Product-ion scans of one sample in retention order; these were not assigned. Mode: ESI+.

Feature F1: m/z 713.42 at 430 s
mz: 713.43 688.72 688.39 688.06 445.23 243.21 213.09 199.19 191.11 177.09 147.09 141.15 133.07 117.08
Intensity: 100 3 2 3 2 2 2 2 2 2 2 2 4 4

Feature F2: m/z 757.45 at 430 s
mz: 757.45 757.08 755.77 755.46 737.09 359.17 317.16 250.16 199.19 177.09 147.09 141.15 133.07 117.08
Intensity: 100 3 4 5 4 3 3 4 4 5 3 4 5 5

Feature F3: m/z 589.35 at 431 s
mz: 589.73 589.35 587.39 517.33 387.20 274.14 203.09 177.10 166.54 157.53 147.09 141.15 133.07 117.08
Intensity: 2 100 9 2 2 2 2 3 2 2 2 2 5 2

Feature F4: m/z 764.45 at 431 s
mz: 764.77 764.45 762.51 761.50 257.17 228.15 215.18 177.10 171.16 147.09 141.15 133.08 117.08 103.06
Intensity: 3 100 7 13 3 3 3 4 3 3 3 4 3 3

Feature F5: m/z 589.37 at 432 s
mz: 589.38 587.41 586.69 586.39 586.02 505.30 487.29 331.19 257.24 221.12 200.13 177.10 133.08 117.08
Intensity: 100 12 2 2 2 2 2 2 2 2 2 2 4 2

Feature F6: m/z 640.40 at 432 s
mz: 640.41 640.05 638.72 637.39 622.39 621.38 311.28 283.24 257.23 199.19 191.12 141.16 133.08 102.06
Intensity: 100 6 3 3 2 2 3 2 2 2 3 4 5 3

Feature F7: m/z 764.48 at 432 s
mz: 764.80 764.61 764.48 762.53 761.80 761.52 722.76 722.10 215.19 177.10 158.08 147.09 144.07 102.06
Intensity: 3 3 100 11 3 16 3 3 4 9 3 4 4 3

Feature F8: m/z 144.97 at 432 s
mz: 133.95 132.96 131.95 123.96 121.96 105.95 104.95 103.95
Intensity: 26 6 68 49 100 31 4 56

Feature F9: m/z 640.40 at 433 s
mz: 640.48 640.40 640.05 638.39 637.41 621.37 428.31 210.10 177.10 175.12 141.15 133.08 124.07 102.06
Intensity: 5 100 5 3 3 3 4 3 4 4 4 6 3 3

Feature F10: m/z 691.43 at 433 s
mz: 691.43 689.47 689.08 688.74 688.40 688.07 644.38 210.10 199.19 191.12 177.10 161.11 133.08 117.08
Intensity: 100 4 3 8 10 3 3 3 3 3 3 4 2 3

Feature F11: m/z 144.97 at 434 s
mz: 133.95 132.95 131.95 123.96 122.96 121.96 105.95 103.95
Intensity: 39 10 77 57 7 100 35 78

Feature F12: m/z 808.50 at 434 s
mz: 808.50 808.40 806.54 805.55 317.17 272.68 272.18 221.12 199.19 199.08 177.10 141.15 133.08 117.08
Intensity: 100 4 23 27 4 6 6 5 6 7 5 7 5 4

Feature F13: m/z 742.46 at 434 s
mz: 742.46 742.10 740.78 740.44 459.26 247.03 243.21 199.08 177.10 161.11 157.14 141.15 133.08 117.08
Intensity: 100 3 5 3 4 3 4 4 3 4 5 3 4 3

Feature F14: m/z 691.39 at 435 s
mz: 691.72 691.40 689.44 688.37 688.04 475.23 361.18 221.11 215.17 177.09 171.15 147.09 146.07 133.07
Intensity: 3 100 9 6 3 3 3 3 2 4 2 3 3 4

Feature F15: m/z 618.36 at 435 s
mz: 618.36 616.41 615.41 557.95 539.94 477.93 475.93 455.93 415.92 413.93 393.92 331.91 291.91 247.90
Intensity: 100 6 6 26 44 19 11 5 8 12 20 8 5 5

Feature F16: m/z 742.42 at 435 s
mz: 742.42 742.07 740.75 740.43 722.06 289.13 257.22 215.17 199.18 188.58 177.09 141.15 133.07 102.06
Intensity: 100 6 7 3 3 3 3 3 4 3 4 3 4 3

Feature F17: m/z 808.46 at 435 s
mz: 808.46 806.50 805.50 742.42 301.18 221.64 199.18 190.10 177.09 175.11 141.15 133.07 124.06 117.08
Intensity: 100 11 9 5 4 4 7 4 5 7 10 12 5 7

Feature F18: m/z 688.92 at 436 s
mz: 689.06 687.36 389.16 317.16 228.14 210.09 199.07 188.08 177.09 175.11 141.15 133.07 124.07 117.08
Intensity: 27 44 35 32 35 29 29 38 41 38 100 64 33 30

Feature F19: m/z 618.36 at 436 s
mz: 618.36 557.95 539.94 477.93 475.94 455.94 415.92 413.93 393.92 373.92 351.92 331.92 147.08 133.07
Intensity: 100 24 62 24 19 12 9 16 20 7 12 11 7 10

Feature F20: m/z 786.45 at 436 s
mz: 786.45 786.10 784.77 784.46 737.42 343.17 287.17 265.16 199.19 177.09 175.11 171.15 141.15 133.07
Intensity: 100 6 6 7 6 6 8 7 6 10 6 5 9 10

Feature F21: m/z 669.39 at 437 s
mz: 669.39 669.03 667.71 667.38 621.96 490.25 339.19 312.26 311.26 199.18 174.05 147.08 133.07 117.08
Intensity: 100 15 5 6 22 5 14 5 6 5 5 5 5 6

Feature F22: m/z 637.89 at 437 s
mz: 636.35 635.36 461.22 419.21 283.23 279.17 250.15 199.18 177.09 171.16 167.05 145.03 133.07 117.08
Intensity: 37 100 34 34 52 35 46 48 38 33 37 33 45 37

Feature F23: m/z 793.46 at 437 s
mz: 793.46 791.50 711.32 489.25 264.67 257.22 250.16 229.19 228.15 215.18 199.18 191.11 185.17 141.15
Intensity: 100 6 4 5 5 4 5 4 6 8 5 6 5 6

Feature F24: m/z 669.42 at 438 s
mz: 669.42 669.08 667.41 653.45 644.05 622.99 621.99 339.21 311.27 177.10 161.11 133.08 117.08 103.07
Intensity: 100 5 9 8 9 6 15 22 15 7 8 11 9 6

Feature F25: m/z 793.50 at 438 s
mz: 793.68 793.50 793.36 791.54 790.54 790.47 257.23 228.16 215.19 205.13 199.19 147.09 133.08 117.09
Intensity: 5 100 4 6 5 6 4 5 5 5 4 6 5 7

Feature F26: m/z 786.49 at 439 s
mz: 786.49 784.51 303.16 287.19 257.23 249.16 231.01 199.19 177.10 166.08 142.16 141.16 124.07 117.08
Intensity: 100 5 6 5 7 5 5 4 7 5 5 8 5 6

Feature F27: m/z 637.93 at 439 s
mz: 637.66 636.41 635.39 635.04 431.23 311.27 301.70 283.25 272.68 177.10 133.08 117.09 115.07 111.11
Intensity: 34 33 56 50 41 54 36 65 35 100 49 42 37 42

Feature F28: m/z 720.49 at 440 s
mz: 720.49 717.53 679.48 487.31 431.26 221.13 215.55 199.21 199.09 177.11 175.13 161.12 133.08 117.09
Intensity: 100 10 7 7 7 7 7 8 12 12 8 12 9 9

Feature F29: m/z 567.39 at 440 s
mz: 567.48 567.39 565.46 565.43 565.37 459.30 371.23 345.23 277.53 197.08 187.11 168.05 151.09 144.07
Intensity: 16 100 7 8 6 7 6 6 6 8 6 7 7 8

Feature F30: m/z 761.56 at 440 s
mz: 761.56 758.49 739.91 737.92 719.90 445.28 335.87 258.19 215.20 177.11 175.13 141.16 133.08 103.07
Intensity: 100 7 5 8 8 4 4 4 5 6 6 5 5 4

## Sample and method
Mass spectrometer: maXis
Study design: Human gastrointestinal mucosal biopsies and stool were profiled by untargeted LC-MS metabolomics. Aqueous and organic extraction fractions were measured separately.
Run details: method: aqueous extract, maXis; run type: blank
Data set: Human dataset
Tags: Human, Gastrointestinal tract
